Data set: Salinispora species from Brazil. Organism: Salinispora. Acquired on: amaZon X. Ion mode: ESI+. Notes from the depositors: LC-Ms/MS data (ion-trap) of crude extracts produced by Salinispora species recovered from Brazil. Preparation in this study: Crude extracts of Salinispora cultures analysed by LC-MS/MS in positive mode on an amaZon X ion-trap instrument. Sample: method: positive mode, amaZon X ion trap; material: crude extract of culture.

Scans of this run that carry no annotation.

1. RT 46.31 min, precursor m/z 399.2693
Ion m/z | abundance
217.081 | 31
240.056 | 37
249.993 | 22
268.058 | 100
269.077 | 27
296.082 | 99
299.138 | 34
314.104 | 39
315.102 | 20
369.194 | 47

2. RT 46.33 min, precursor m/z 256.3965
Ion m/z | abundance
238.897 | 100
239.159 | 8

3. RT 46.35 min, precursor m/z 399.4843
Ion m/z | abundance
203.962 | 33
217.034 | 89
239.979 | 35
251.092 | 48
268.096 | 61
296.043 | 44
297.091 | 56
299.134 | 100
311.253 | 72
369.142 | 50

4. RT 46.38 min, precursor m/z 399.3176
Ion m/z | abundance
217.070 | 40
240.100 | 42
250.146 | 38
252.055 | 26
268.077 | 100
269.092 | 26
285.929 | 31
296.118 | 69
299.132 | 41
314.082 | 98

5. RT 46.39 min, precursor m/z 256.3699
Ion m/z | abundance
200.148 | 65
237.208 | 100

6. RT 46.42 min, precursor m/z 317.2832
Ion m/z | abundance
279.304 | 100

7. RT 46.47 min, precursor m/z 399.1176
Ion m/z | abundance
216.964 | 15
233.004 | 20
240.001 | 42
241.016 | 15
268.026 | 42
269.016 | 11
296.108 | 100
299.144 | 18
314.071 | 68
369.178 | 50

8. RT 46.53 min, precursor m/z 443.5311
Ion m/z | abundance
261.118 | 100
275.149 | 12
317.027 | 18
318.087 | 8
351.273 | 12
399.269 | 22
407.275 | 8
425.278 | 10
426.385 | 19
435.273 | 23

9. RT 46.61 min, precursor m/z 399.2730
Ion m/z | abundance
217.024 | 44
240.047 | 58
241.057 | 29
268.026 | 100
270.193 | 29
296.054 | 86
299.124 | 42
314.109 | 85
369.207 | 67
370.205 | 32

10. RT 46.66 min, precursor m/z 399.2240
Ion m/z | abundance
217.056 | 25
240.074 | 77
268.077 | 39
296.081 | 100
297.070 | 16
299.121 | 16
310.298 | 27
314.068 | 49
315.149 | 14
369.143 | 44

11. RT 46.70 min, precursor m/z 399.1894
Ion m/z | abundance
217.000 | 96
240.180 | 18
250.045 | 59
268.001 | 78
296.083 | 100
296.929 | 19
314.078 | 99
314.241 | 23
369.117 | 20
380.461 | 54

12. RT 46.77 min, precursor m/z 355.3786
Ion m/z | abundance
215.148 | 28
217.115 | 6
281.208 | 7
295.179 | 28
296.805 | 54
301.305 | 15
319.282 | 100
324.218 | 65
343.179 | 35
